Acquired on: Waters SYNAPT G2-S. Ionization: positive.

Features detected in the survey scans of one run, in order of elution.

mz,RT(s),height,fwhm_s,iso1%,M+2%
417.116,116,2.6e3,4,-,-
148.076,116,2.5e3,10,-,-
176.072,116,2.4e3,5,-,-
357.151,116,2.2e3,11,-,-
253.154,116,2.1e3,9,-,-
220.097,116,2.0e3,6,-,-
247.109,116,2.0e3,5,-,-
132.081,116,1.7e3,9,-,-
151.075,116,1.5e3,6,-,-
215.119,116,1.2e3,5,-,-
378.169,116,8.7e2,10,-,-
187.111,116,8.4e2,14,-,-
221.117,116,5.6e2,32,-,-
209.117,117,6.4e3,3,-,-
382.148,117,3.9e3,3,-,-
191.107,117,2.8e3,7,-,-
330.187,117,2.8e3,4,-,-
550.344,117,2.4e3,3,-,-
295.074,117,2.1e3,3,-,-
341.080,117,1.6e3,5,-,-
186.112,117,1.5e3,9,-,-
313.128,117,1.5e3,6,-,-
173.133,117,1.4e3,7,-,-
248.129,117,7.9e2,10,-,-
229.105,117,6.4e2,10,-,-
247.074,118,7.5e3,5,-,-
378.111,118,5.4e3,4,-,-
172.061,118,4.5e3,3,-,-
253.118,118,3.1e3,3,-,-
286.110,118,2.3e3,4,-,-
125.096,118,2.0e3,5,-,-
260.094,118,1.5e3,5,-,-
177.102,118,1.3e3,9,-,-
295.115,118,1.1e3,5,-,-
262.109,118,1.1e3,10,-,-
148.039,118,7.3e2,5,-,-
285.123,119,8.4e3,5,21,-
302.149,119,7.8e3,6,-,-
179.107,119,4.7e3,4,-,-
373.149,119,3.5e3,4,-,-
136.076,119,3.0e3,4,-,-
302.196,119,2.6e3,6,-,-
122.027,119,2.1e3,6,-,-
296.159,119,2.1e3,5,-,-
164.038,119,2.0e3,5,-,-
224.091,119,1.6e3,4,-,-
159.092,119,1.4e3,9,-,-
252.160,119,1.3e3,7,-,-
168.113,119,1.1e3,5,-,-
426.176,119,1.1e3,8,-,-
387.103,119,9.0e2,5,-,-
358.158,119,5.5e2,10,-,-
149.071,119,5.2e2,6,-,-
158.081,120,8.8e3,3,-,-
244.100,120,4.4e3,4,-,-
303.154,120,4.4e3,4,-,-
112.076,120,3.2e3,7,-,-
178.087,120,3.0e3,4,-,-
107.086,120,2.8e3,5,-,-
256.154,120,2.4e3,6,-,-
342.191,120,1.6e3,8,-,-
201.112,120,8.1e2,11,-,-
131.049,121,5.6e3,3,-,-
206.081,121,2.5e3,6,-,-
103.055,121,2.2e3,3,-,-
192.066,121,1.9e3,8,-,-
303.136,121,1.8e3,3,-,-
195.076,121,1.6e3,5,-,-
153.055,121,1.3e3,6,-,-
156.066,121,1.1e3,13,-,-
380.155,121,9.7e2,4,-,-
257.148,121,8.0e2,8,-,-
125.061,121,8.0e2,6,-,-
181.122,121,7.9e2,22,-,-
296.146,121,6.2e2,7,-,-
235.108,121,6.1e2,9,-,-
284.149,121,5.9e2,12,-,-
286.145,121,4.9e2,4,-,-
196.096,122,2.7e3,5,-,-
371.130,122,2.7e3,7,-,-
139.112,122,1.8e3,6,-,-
283.115,122,1.6e3,5,-,-
390.201,122,1.5e3,4,-,-
207.101,122,1.5e3,5,-,-
213.112,122,1.1e3,6,-,-
360.192,122,8.9e2,10,-,-
271.166,122,8.4e2,6,-,-
282.132,122,8.2e2,25,-,-
258.170,122,7.9e2,10,-,-
271.060,122,6.7e2,14,-,-
237.123,123,3.6e3,5,-,-
279.134,123,2.8e3,4,-,-
230.138,123,1.2e3,8,-,-
245.127,123,9.3e2,5,-,-
266.150,123,9.2e2,6,-,-
252.140,123,8.8e2,8,-,-
169.086,123,7.8e2,11,-,-
223.096,123,6.0e2,5,-,-
263.129,123,5.6e2,13,-,-
245.117,123,5.3e2,12,-,-
